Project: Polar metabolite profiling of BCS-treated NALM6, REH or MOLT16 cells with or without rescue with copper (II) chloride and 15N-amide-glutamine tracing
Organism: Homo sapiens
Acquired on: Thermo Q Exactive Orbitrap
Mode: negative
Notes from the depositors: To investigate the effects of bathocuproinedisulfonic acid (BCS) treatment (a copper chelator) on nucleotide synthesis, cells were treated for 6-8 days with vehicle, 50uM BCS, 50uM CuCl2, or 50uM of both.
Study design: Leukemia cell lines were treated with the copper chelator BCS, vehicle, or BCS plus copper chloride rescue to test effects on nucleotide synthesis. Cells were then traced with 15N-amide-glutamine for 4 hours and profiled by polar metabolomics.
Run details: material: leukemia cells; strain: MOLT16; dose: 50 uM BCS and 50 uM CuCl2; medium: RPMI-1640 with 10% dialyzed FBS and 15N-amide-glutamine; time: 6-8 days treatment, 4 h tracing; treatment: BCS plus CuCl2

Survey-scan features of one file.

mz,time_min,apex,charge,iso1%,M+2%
753.563,1.83,1.7e5,-,-,-
866.557,1.83,1.6e5,-,-,-
241.218,1.85,5.5e5,1,23,-
363.979,1.85,1.6e5,-,-,-
828.578,1.85,8.1e5,1,58,26
842.557,1.85,7.5e5,1,55,-
778.561,1.85,7.2e5,-,-,-
227.203,1.85,6.9e5,1,17,-
868.572,1.85,5.8e5,1,53,-
856.609,1.85,3.7e5,1,54,-
768.550,1.85,2.4e5,-,-,-
94.114,1.85,2.2e5,-,-,-
226.007,1.85,2.1e5,-,-,-
852.577,1.85,2.1e5,-,-,-
804.578,1.85,1.7e5,-,-,-
213.983,1.85,1.6e5,-,-,-
351.980,1.87,8.9e5,-,-,-
260.993,1.87,7.1e5,-,-,-
423.235,1.87,2.1e5,-,-,-
448.138,1.87,1.4e5,-,-,-
818.557,1.88,6.9e5,1,56,-
352.972,1.88,5.7e5,1,22,-
528.274,1.88,5.2e5,-,-,-
854.593,1.88,3.6e5,1,70,-
806.557,1.88,3.2e5,-,-,-
422.766,1.88,3.0e5,-,-,-
337.013,1.88,2.0e5,-,-,-
780.578,1.88,1.9e5,-,-,-
108.005,1.88,1.7e5,-,-,-
872.601,1.88,1.6e5,-,-,-
374.246,1.90,1.8e6,1,21,4
259.985,1.90,4.6e5,-,-,-
382.998,1.90,1.7e5,-,-,-
341.061,1.90,1.4e5,-,-,-
349.009,1.90,2.1e6,1,12,9
347.035,1.90,2.0e6,1,18,5
792.541,1.90,1.9e6,1,48,28
364.986,1.90,1.7e6,1,20,15
276.988,1.90,1.2e6,-,-,-
180.014,1.90,1.0e6,-,-,-
275.980,1.90,8.8e5,-,-,-
447.135,1.90,5.6e5,-,-,-
224.003,1.90,5.4e5,-,-,-
391.025,1.90,5.1e5,-,-,-
248.081,1.90,5.0e5,-,-,-
199.172,1.90,4.9e5,-,-,-
485.993,1.90,4.4e5,-,-,-
185.970,1.90,3.8e5,-,-,-
806.593,1.90,3.5e5,1,52,-
168.968,1.90,3.3e5,-,-,-
779.565,1.90,2.8e5,-,-,-
257.990,1.90,2.8e5,-,-,-
122.993,1.90,2.6e5,-,-,-
179.018,1.90,2.6e5,-,-,-
279.161,1.90,2.6e5,-,-,-
290.991,1.90,2.5e5,-,-,-
94.754,1.90,2.4e5,-,-,-
277.181,1.90,2.1e5,-,-,-
221.156,1.90,2.1e5,-,-,-
716.525,1.90,2.0e5,-,-,-
289.981,1.90,1.9e5,-,-,-
554.290,1.90,1.9e5,-,-,-
318.999,1.90,1.8e5,-,-,-
297.244,1.90,1.8e5,-,-,-
253.218,1.90,1.7e5,-,-,-
388.062,1.90,1.6e5,-,-,-
229.987,1.90,1.5e5,-,-,-
241.073,1.90,1.4e5,-,-,-
305.019,1.92,2.8e5,-,-,-
454.969,1.93,2.1e6,1,21,-
309.171,1.93,2.0e6,1,19,-
265.029,1.93,1.2e6,-,-,-
408.981,1.93,9.0e5,1,22,28
763.562,1.93,7.4e5,-,-,-
274.003,1.93,6.8e5,-,-,-
420.034,1.93,4.1e5,-,-,-
151.982,1.93,3.7e5,-,-,-
798.250,1.93,3.5e5,1,44,-
212.003,1.93,3.4e5,-,-,-
423.226,1.93,3.0e5,-,-,-
233.156,1.93,2.8e5,-,-,-
105.752,1.93,2.8e5,-,-,-
239.130,1.93,2.6e5,-,-,-
506.979,1.93,2.5e5,-,-,-
795.558,1.93,2.1e5,-,-,-
529.277,1.93,1.9e5,-,-,-
334.002,1.93,1.7e5,-,-,-
815.029,1.93,1.6e5,-,-,-
118.043,1.93,1.6e5,-,-,-
223.135,1.93,1.5e5,-,-,-
193.161,1.93,1.5e5,-,-,-
761.547,1.93,1.5e5,-,-,-
410.997,1.93,1.4e5,-,-,-
154.964,1.93,1.4e5,-,-,-
422.973,1.94,5.5e5,-,-,-
378.987,1.94,5.5e5,-,-,-
393.023,1.94,3.7e5,-,-,-
352.982,1.94,2.1e5,-,-,-
269.140,1.94,1.5e5,-,-,-
422.761,1.95,2.5e5,1,23,-
378.806,1.95,2.2e5,-,-,-
213.187,1.95,1.9e5,-,-,-
154.986,1.95,1.7e5,-,-,-
844.571,1.97,3.9e5,-,-,-
251.484,1.97,2.4e5,-,-,-
332.976,1.97,1.9e5,-,-,-
229.018,1.97,1.9e5,-,-,-
236.106,1.97,1.8e5,-,-,-
349.978,1.99,4.0e5,-,-,-
258.008,2.00,5.4e5,-,-,-
210.042,2.00,3.2e5,-,-,-
764.565,2.00,3.1e5,-,-,-
584.358,2.00,2.8e5,-,-,-
639.900,2.00,2.3e5,1,35,-
503.975,2.00,2.0e5,1,35,44
551.957,2.00,1.9e5,-,-,-
154.005,2.00,1.8e5,-,-,-
209.156,2.00,1.4e5,-,-,-
498.290,2.02,1.6e5,1,24,-
109.042,2.02,1.7e6,-,-,-
132.058,2.02,9.0e5,-,-,-
148.053,2.02,7.4e5,-,-,-
130.043,2.02,6.6e5,-,-,-
171.140,2.02,6.1e5,-,-,-
120.058,2.02,6.0e5,-,-,-
136.053,2.02,5.9e5,-,-,-
92.026,2.02,5.9e5,-,-,-
134.038,2.02,5.4e5,-,-,-
456.975,2.02,5.3e5,1,24,50
157.053,2.02,4.8e5,-,-,-
121.054,2.02,4.7e5,-,-,-
95.025,2.02,3.9e5,-,-,-
105.047,2.02,3.5e5,-,-,-
150.069,2.02,3.4e5,-,-,-
97.041,2.02,2.5e5,-,-,-
111.022,2.02,1.8e5,-,-,-
114.021,2.02,1.5e5,-,-,-
350.985,2.04,2.9e5,-,-,-
271.228,2.04,1.4e5,-,-,-
157.125,2.05,1.9e6,1,12,-
135.031,2.05,3.7e5,-,-,-
213.151,2.05,1.4e5,-,-,-
556.327,2.07,2.5e5,-,-,-
185.156,2.07,2.1e5,-,-,-
211.135,2.07,1.4e5,-,-,-
192.050,2.10,2.0e6,1,9,-
333.092,2.10,1.2e6,1,18,4
289.102,2.10,4.4e5,1,15,-
165.042,2.10,2.4e5,-,-,-
279.045,2.10,2.1e5,-,-,-
221.083,2.10,1.9e5,-,-,-
482.255,2.10,1.6e5,1,36,-
249.150,2.11,1.4e5,-,-,-
212.013,2.12,3.3e5,-,-,-
242.053,2.14,5.6e5,1,16,3
272.051,2.14,5.6e5,1,12,-
591.944,2.14,2.5e5,-,-,-
171.069,2.17,1.4e5,-,-,-
378.023,2.19,8.4e5,-,-,-
316.040,2.19,4.2e5,-,-,-
242.177,2.19,2.0e6,1,15,-
106.042,2.19,1.4e6,-,-,-
151.011,2.19,4.3e5,-,-,-
122.038,2.19,2.8e5,-,-,-
152.019,2.19,1.9e5,-,-,-
163.064,2.19,1.8e5,-,-,-
116.027,2.19,1.6e5,-,-,-
391.286,2.21,1.9e6,1,31,4
334.032,2.21,1.9e5,-,-,-
272.063,2.22,9.4e5,-,-,-
284.051,2.22,3.0e5,1,19,-
123.017,2.22,2.2e5,-,-,-
165.032,2.22,1.5e5,-,-,-
143.109,2.24,1.6e6,1,8,-
268.073,2.24,8.7e5,1,13,-
457.054,2.24,5.4e5,1,21,-
254.053,2.24,3.7e5,-,-,-
393.981,2.24,2.9e5,1,11,-
197.997,2.24,2.4e5,-,-,-
168.985,2.24,1.7e5,-,-,-
413.065,2.26,1.5e5,-,-,-
770.056,2.27,4.0e5,1,43,-
295.899,2.27,2.6e5,-,-,-
226.182,2.27,1.9e5,-,-,-
273.067,2.27,1.6e5,-,-,-
182.039,2.27,1.4e5,-,-,-
228.161,2.31,3.1e5,-,-,-
312.056,2.31,2.5e5,-,-,-
129.094,2.34,4.2e5,-,-,-
171.104,2.34,4.0e5,-,-,-
570.041,2.34,2.2e5,1,34,-
744.556,2.34,1.5e5,-,-,-
561.971,2.36,1.5e5,1,28,-
547.079,2.38,2.3e5,1,21,-
425.005,2.39,3.0e5,-,-,-
255.061,2.39,1.5e5,-,-,-
503.983,2.41,5.1e5,1,25,-
115.078,2.41,1.4e6,-,-,-
192.014,2.41,8.0e5,-,-,-
527.035,2.41,2.0e5,1,16,-
